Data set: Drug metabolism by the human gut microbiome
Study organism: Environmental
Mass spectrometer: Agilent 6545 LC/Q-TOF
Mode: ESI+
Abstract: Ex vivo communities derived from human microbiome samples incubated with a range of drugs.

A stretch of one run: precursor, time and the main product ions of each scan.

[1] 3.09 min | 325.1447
Ion m/z:
164.107 165.110
Rel. Int.:
999 133

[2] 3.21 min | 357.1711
Ion m/z:
196.133 164.107 325.155 197.136 326.158
Rel. Int.:
999 374 294 119 62
